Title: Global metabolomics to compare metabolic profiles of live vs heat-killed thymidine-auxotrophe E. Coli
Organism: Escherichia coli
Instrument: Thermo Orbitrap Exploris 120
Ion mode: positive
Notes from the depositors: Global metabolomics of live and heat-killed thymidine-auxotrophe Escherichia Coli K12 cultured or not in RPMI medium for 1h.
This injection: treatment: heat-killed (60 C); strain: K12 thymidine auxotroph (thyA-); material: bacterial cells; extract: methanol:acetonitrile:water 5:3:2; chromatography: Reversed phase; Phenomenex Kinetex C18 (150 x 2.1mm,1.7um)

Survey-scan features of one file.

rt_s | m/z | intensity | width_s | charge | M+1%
133 | 116.574 | 2.6e5 | 4 | - | -
133 | 281.123 | 2.5e5 | 4 | - | -
133 | 563.239 | 2.0e5 | 3 | 1 | 22
133 | 954.063 | 1.3e5 | 2 | - | -
133 | 623.304 | 1.3e5 | 2 | - | -
133 | 103.509 | 1.3e5 | 2 | - | -
133 | 234.068 | 1.2e5 | 2 | - | -
133 | 154.097 | 1.2e5 | 2 | - | -
133 | 166.097 | 9.5e4 | 5 | - | -
133 | 618.349 | 9.5e4 | 2 | - | -
133 | 130.134 | 7.8e4 | 4 | - | -
133 | 517.255 | 6.9e4 | 3 | - | -
133 | 199.169 | 6.7e4 | 8 | - | -
133 | 197.190 | 5.6e4 | 2 | - | -
133 | 755.663 | 5.5e4 | 13 | - | -
133 | 144.113 | 5.3e4 | 6 | - | -
133 | 457.277 | 5.3e4 | 6 | - | -
133 | 354.932 | 5.3e4 | 5 | - | -
133 | 491.283 | 5.1e4 | 5 | - | -
133 | 208.119 | 5.1e4 | 3 | - | -
133 | 235.167 | 5.0e4 | 4 | - | -
133 | 217.120 | 4.5e4 | 5 | - | -
133 | 661.959 | 4.5e4 | 4 | - | -
133 | 733.646 | 4.1e4 | 2 | - | -
133 | 193.108 | 3.4e4 | 2 | - | -
134 | 87.092 | 9.7e5 | 1 | - | -
134 | 112.087 | 8.2e5 | 1 | - | -
134 | 97.076 | 7.7e5 | 1 | - | -
134 | 111.092 | 7.0e5 | 1 | - | -
134 | 153.113 | 6.5e5 | 1 | - | -
134 | 101.035 | 6.2e5 | 1 | - | -
134 | 122.071 | 5.8e5 | 1 | - | -
134 | 74.060 | 3.3e5 | 2 | - | -
134 | 136.087 | 3.3e5 | 1 | - | -
134 | 99.092 | 3.3e5 | 1 | - | -
134 | 76.039 | 3.3e5 | 1 | - | -
134 | 155.129 | 3.2e5 | 1 | - | -
134 | 138.103 | 3.0e5 | 1 | - | -
134 | 167.129 | 2.9e5 | 1 | - | -
134 | 165.114 | 2.9e5 | 2 | - | -
134 | 123.079 | 2.7e5 | 1 | - | -
134 | 149.082 | 2.6e5 | 1 | - | -
134 | 142.098 | 2.4e5 | 1 | - | -
134 | 98.071 | 2.4e5 | 1 | - | -
134 | 95.061 | 2.3e5 | 1 | - | -
134 | 115.087 | 2.2e5 | 1 | - | -
134 | 103.087 | 2.1e5 | 1 | - | -
134 | 114.103 | 2.1e5 | 1 | - | -
134 | 88.076 | 2.0e5 | 2 | - | -
134 | 140.118 | 2.0e5 | 1 | - | -
134 | 161.082 | 2.0e5 | 4 | - | -
134 | 150.103 | 1.9e5 | 1 | - | -
134 | 131.082 | 1.8e5 | 1 | - | -
134 | 129.066 | 1.8e5 | 1 | - | -
134 | 125.071 | 1.7e5 | 1 | - | -
134 | 138.066 | 1.7e5 | 2 | - | -
134 | 169.145 | 1.7e5 | 2 | - | -
134 | 152.118 | 1.6e5 | 1 | - | -
134 | 128.082 | 1.6e5 | 1 | - | -
134 | 101.108 | 1.5e5 | 1 | - | -
134 | 194.140 | 1.5e5 | 2 | - | -
134 | 109.076 | 1.4e5 | 2 | - | -
134 | 154.134 | 1.4e5 | 1 | - | -
134 | 96.068 | 1.2e5 | 1 | - | -
134 | 137.082 | 1.2e5 | 1 | - | -
134 | 181.145 | 1.2e5 | 5 | - | -
134 | 96.056 | 1.1e5 | 1 | - | -
134 | 156.077 | 1.1e5 | 2 | - | -
134 | 107.061 | 1.1e5 | 1 | - | -
134 | 175.098 | 1.0e5 | 6 | - | -
134 | 127.087 | 1.0e5 | 1 | - | -
134 | 148.087 | 9.5e4 | 5 | - | -
134 | 160.074 | 9.1e4 | 3 | - | -
134 | 208.156 | 8.2e4 | 5 | - | -
134 | 121.064 | 8.1e4 | 1 | - | -
134 | 142.134 | 7.8e4 | 2 | - | -
134 | 196.156 | 7.6e4 | 1 | - | -
134 | 170.092 | 7.3e4 | 3 | - | -
134 | 130.098 | 6.5e4 | 7 | - | -
134 | 513.225 | 6.0e4 | 2 | - | -
134 | 639.946 | 5.7e4 | 3 | 2 | 122
134 | 294.280 | 5.4e4 | 4 | - | -
134 | 611.185 | 5.1e4 | 5 | - | -
134 | 259.612 | 4.8e4 | 4 | - | -
134 | 343.212 | 4.0e4 | 5 | - | -
134 | 122.097 | 4.9e5 | 11 | - | -
134 | 493.252 | 1.8e5 | 4 | 2 | 58
134 | 676.491 | 1.3e5 | 10 | - | -
134 | 260.111 | 1.0e5 | 4 | - | -
134 | 193.145 | 6.2e4 | 6 | - | -
134 | 280.097 | 6.0e4 | 4 | - | -
134 | 753.656 | 5.2e4 | 9 | - | -
134 | 852.466 | 3.6e4 | 2 | - | -
134 | 729.647 | 3.5e4 | 3 | - | -
134 | 490.281 | 3.1e5 | 5 | - | -
134 | 238.217 | 2.1e5 | 1 | - | -
134 | 637.469 | 1.7e5 | 3 | 2 | 63
134 | 110.522 | 1.5e5 | 2 | - | -
134 | 643.252 | 1.1e5 | 2 | - | -
134 | 588.200 | 8.7e4 | 5 | - | -
